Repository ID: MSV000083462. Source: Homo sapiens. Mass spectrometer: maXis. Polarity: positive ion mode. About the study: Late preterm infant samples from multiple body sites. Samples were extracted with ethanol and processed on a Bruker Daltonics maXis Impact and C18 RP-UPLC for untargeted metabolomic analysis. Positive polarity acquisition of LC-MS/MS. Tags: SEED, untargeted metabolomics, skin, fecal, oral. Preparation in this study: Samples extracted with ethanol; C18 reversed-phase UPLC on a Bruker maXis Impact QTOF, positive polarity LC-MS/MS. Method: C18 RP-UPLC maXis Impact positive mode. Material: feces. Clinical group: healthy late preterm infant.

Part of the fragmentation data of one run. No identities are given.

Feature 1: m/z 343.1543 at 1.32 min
(105.034;96)
(106.038;13)
(112.087;3)
(120.080;15)
(130.086;5)
(149.060;4)
(156.063;4)
(162.090;4)
(163.075;100)
(164.075;11)
(171.113;4)
(185.100;4)
(207.113;5)
(215.025;4)

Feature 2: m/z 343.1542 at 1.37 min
(84.083;4)
(105.034;92)
(106.037;7)
(110.075;3)
(120.081;12)
(129.105;5)
(130.086;8)
(144.081;5)
(145.064;3)
(147.111;7)
(162.093;6)
(163.075;100)
(164.079;6)
(181.096;5)
(184.132;3)
(207.114;5)
(208.115;4)
(230.150;3)
(248.160;4)

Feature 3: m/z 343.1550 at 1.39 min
(70.065;3)
(84.082;3)
(86.097;4)
(105.034;86)
(106.036;8)
(120.081;16)
(129.101;3)
(130.086;8)
(144.082;7)
(147.111;5)
(162.090;7)
(163.050;4)
(163.076;100)
(164.079;7)
(165.080;3)
(175.107;3)
(184.136;4)
(207.109;8)
(248.162;3)

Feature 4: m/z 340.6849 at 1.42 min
(70.068;11)
(105.033;98)
(105.070;6)
(106.040;8)
(120.081;50)
(121.084;7)
(129.103;5)
(130.087;19)
(144.080;11)
(147.113;13)
(162.091;18)
(163.076;100)
(167.082;5)
(171.116;11)
(181.097;12)
(185.094;5)
(207.112;41)
(230.148;5)
(248.161;14)
(338.108;17)

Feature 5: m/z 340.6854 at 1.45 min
(70.067;5)
(84.079;5)
(105.034;100)
(105.074;5)
(106.036;7)
(120.081;49)
(129.101;13)
(130.085;14)
(144.081;22)
(147.115;16)
(162.092;20)
(163.075;84)
(164.078;5)
(171.114;9)
(175.112;8)
(181.099;10)
(203.102;4)
(207.113;42)
(208.117;6)
(215.023;6)
(248.159;12)
(338.109;10)

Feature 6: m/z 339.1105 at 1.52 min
(70.066;10)
(84.082;17)
(103.055;6)
(105.035;22)
(110.070;15)
(120.081;85)
(129.102;9)
(130.088;20)
(144.079;16)
(147.113;14)
(153.104;6)
(156.078;15)
(162.091;27)
(163.076;24)
(171.076;8)
(171.111;12)
(175.108;6)
(181.095;9)
(207.114;54)
(230.155;10)
(248.162;16)
(337.107;100)

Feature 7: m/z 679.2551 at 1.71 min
(337.104;60)
(338.111;10)
(339.112;3)
(365.137;100)
(366.139;22)
(367.142;3)

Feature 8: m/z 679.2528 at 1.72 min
(337.105;50)
(338.110;11)
(365.137;100)
(366.141;18)
(367.151;2)

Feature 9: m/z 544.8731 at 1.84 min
(233.078;13)
(274.094;3)
(337.105;100)
(338.109;11)
(423.671;3)

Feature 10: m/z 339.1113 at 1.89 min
(105.034;15)
(110.070;6)
(120.081;6)
(130.086;6)
(149.060;5)
(162.093;4)
(163.075;19)
(167.023;5)
(337.105;100)

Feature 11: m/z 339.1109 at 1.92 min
(105.034;24)
(120.083;5)
(163.075;20)
(337.106;100)
(339.111;5)

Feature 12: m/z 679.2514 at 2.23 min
(337.105;59)
(338.110;8)
(365.137;100)
(366.140;19)
(367.141;3)

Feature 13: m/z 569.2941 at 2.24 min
(86.097;4)
(164.108;11)
(186.112;2)
(196.134;6)
(210.114;5)
(212.128;2)
(230.140;3)
(245.188;5)
(277.191;5)
(323.198;100)
(324.202;20)
(325.206;2)
(353.207;10)
(371.218;9)
(389.231;5)
(533.276;3)
(551.284;2)

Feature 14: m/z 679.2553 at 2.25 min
(337.105;48)
(338.109;7)
(339.109;2)
(365.137;100)
(366.142;23)
(367.136;3)

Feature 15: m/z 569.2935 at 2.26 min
(86.097;2)
(164.107;12)
(196.134;10)
(210.113;6)
(212.127;3)
(230.138;4)
(245.187;8)
(277.192;7)
(323.197;100)
(324.200;21)
(325.202;3)
(353.208;10)
(354.212;2)
(371.219;10)
(372.224;2)
(389.230;7)
(533.271;3)
(551.281;3)

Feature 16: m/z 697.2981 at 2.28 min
(121.028;11)
(126.054;8)
(167.035;18)
(179.035;13)
(186.077;10)
(197.044;27)
(201.123;7)
(204.086;20)
(214.071;9)
(215.056;9)
(219.134;10)
(228.133;15)
(256.081;12)
(274.093;100)
(275.098;15)
(292.102;32)
(329.185;13)
(428.251;17)
(429.246;8)
(446.266;31)
(447.265;8)
(495.187;9)

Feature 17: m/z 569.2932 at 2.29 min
(86.097;3)
(164.107;13)
(194.118;2)
(196.134;13)
(210.113;6)
(212.128;3)
(230.139;5)
(245.187;10)
(277.191;5)
(323.198;100)
(324.201;20)
(325.206;3)
(353.208;11)
(354.212;2)
(371.219;12)
(372.223;3)
(389.230;8)
(533.272;5)
(551.285;2)

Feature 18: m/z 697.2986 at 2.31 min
(121.029;11)
(126.055;12)
(138.055;7)
(167.033;29)
(179.034;10)
(186.078;12)
(197.045;22)
(204.086;23)
(214.071;7)
(215.055;9)
(219.134;12)
(228.135;26)
(232.080;8)
(256.082;16)
(274.093;100)
(275.098;16)
(292.103;34)
(329.185;12)
(428.251;20)
(429.245;7)
(446.264;38)
(495.188;6)

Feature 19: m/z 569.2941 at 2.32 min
(86.097;4)
(164.108;12)
(186.113;3)
(194.118;3)
(196.134;17)
(197.137;2)
(210.113;7)
(212.129;3)
(230.139;7)
(245.187;11)
(277.192;6)
(323.198;100)
(324.201;20)
(325.207;3)
(335.198;3)
(353.208;14)
(354.211;3)
(371.219;15)
(372.222;4)
(389.230;10)
(533.273;7)
(551.283;3)

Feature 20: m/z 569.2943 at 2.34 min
(86.097;5)
(164.108;12)
(186.113;5)
(196.134;28)
(197.137;3)
(210.113;6)
(212.129;4)
(230.140;9)
(245.187;14)
(277.192;6)
(323.198;100)
(324.201;20)
(325.208;4)
(335.198;4)
(353.209;19)
(354.212;4)
(371.220;24)
(372.223;5)
(389.230;15)
(390.232;3)
(533.273;9)
(551.285;4)

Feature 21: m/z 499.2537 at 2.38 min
(86.098;25)
(101.071;7)
(110.061;9)
(128.070;9)
(129.102;9)
(143.118;100)
(144.121;10)
(156.102;6)
(171.115;30)
(201.124;38)
(225.124;15)
(229.117;13)
(254.151;6)
(255.132;11)
(286.141;35)
(336.157;16)
(348.157;16)
(353.182;16)
(365.181;7)
(366.168;10)
(383.191;19)
(496.281;8)

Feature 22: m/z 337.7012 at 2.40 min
(84.045;19)
(84.082;23)
(86.097;95)
(101.071;19)
(129.066;10)
(129.103;48)
(130.087;23)
(141.103;11)
(143.118;100)
(144.122;9)
(147.114;20)
(156.103;23)
(157.100;9)
(171.114;10)
(201.124;94)
(202.127;12)
(229.119;10)
(239.151;11)
(240.135;10)
(257.161;36)
(258.146;56)
(275.171;13)

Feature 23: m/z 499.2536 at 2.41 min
(84.082;7)
(86.097;31)
(110.063;5)
(128.071;7)
(129.103;10)
(143.119;100)
(144.121;11)
(171.114;25)
(201.124;26)
(225.124;15)
(229.117;8)
(255.136;10)
(286.140;26)
(287.146;5)
(302.133;7)
(336.159;13)
(348.158;12)
(353.189;11)
(366.165;9)
(383.193;15)
(466.270;5)
(496.274;6)

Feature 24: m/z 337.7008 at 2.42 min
(84.046;19)
(84.082;22)
(86.097;100)
(101.071;14)
(129.067;6)
(129.103;43)
(130.087;28)
(141.102;9)
(143.118;99)
(144.121;8)
(147.113;20)
(156.103;23)
(157.099;8)
(171.113;6)
(201.124;80)
(202.128;10)
(229.118;10)
(239.151;9)
(240.136;10)
(257.162;30)
(258.146;43)
(275.172;11)

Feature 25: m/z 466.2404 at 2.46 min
(70.067;9)
(86.098;21)
(101.071;7)
(102.058;8)
(116.071;9)
(120.080;11)
(129.102;33)
(159.093;11)
(198.089;11)
(199.109;8)
(203.103;7)
(217.119;100)
(218.123;11)
(226.084;17)
(231.099;13)
(283.134;8)
(318.168;11)
(354.174;9)
(394.170;8)
(411.202;8)
(420.192;10)
(456.216;20)

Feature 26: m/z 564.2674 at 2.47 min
(86.099;8)
(164.107;15)
(178.120;4)
(196.134;22)
(210.112;9)
(212.128;7)
(217.119;53)
(218.122;7)
(230.138;11)
(245.188;11)
(251.126;11)
(277.192;6)
(305.114;3)
(323.198;100)
(353.208;24)
(371.219;22)
(389.231;18)
(392.191;6)
(502.260;3)
(533.271;6)
(552.229;10)
(553.235;5)

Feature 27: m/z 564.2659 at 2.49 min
(70.070;4)
(86.098;7)
(164.107;14)
(196.134;21)
(210.112;10)
(217.119;22)
(230.140;17)
(245.186;12)
(251.125;22)
(257.191;4)
(277.191;3)
(323.197;100)
(335.194;4)
(337.104;4)
(353.208;26)
(371.221;19)
(389.231;14)
(392.190;4)
(502.263;3)
(533.272;7)
(551.282;5)
(552.238;4)

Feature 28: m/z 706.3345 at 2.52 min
(213.124;100)
(214.126;9)
(263.101;8)
(269.095;6)
(281.115;8)
(297.092;16)
(327.102;17)
(345.114;7)
(365.136;28)
(366.141;9)
(382.181;19)
(410.174;13)
(412.190;21)
(413.191;7)
(440.186;35)
(441.186;10)
(458.192;12)
(476.207;19)
(477.207;7)
(494.220;26)
(495.223;6)
(706.337;8)

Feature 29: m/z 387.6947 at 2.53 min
(72.083;12)
(74.062;7)
(86.097;6)
(103.054;10)
(110.072;75)
(120.081;100)
(121.085;10)
(128.106;13)
(156.078;13)
(158.097;6)
(164.108;10)
(171.077;14)
(174.128;6)
(176.107;14)
(212.126;10)
(230.140;16)
(239.115;24)
(240.122;5)
(257.127;39)
(268.110;9)
(285.136;11)
(323.198;9)

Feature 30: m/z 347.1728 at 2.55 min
(84.085;8)
(86.096;11)
(110.071;12)
(116.069;7)
(132.079;8)
(144.081;10)
(146.061;16)
(153.055;10)
(155.093;7)
(159.092;17)
(164.074;7)
(185.081;17)
(186.146;7)
(187.113;9)
(188.071;100)
(188.129;7)
(189.076;13)
(201.126;8)
(205.098;16)
(207.113;7)
(211.074;9)
(212.073;8)
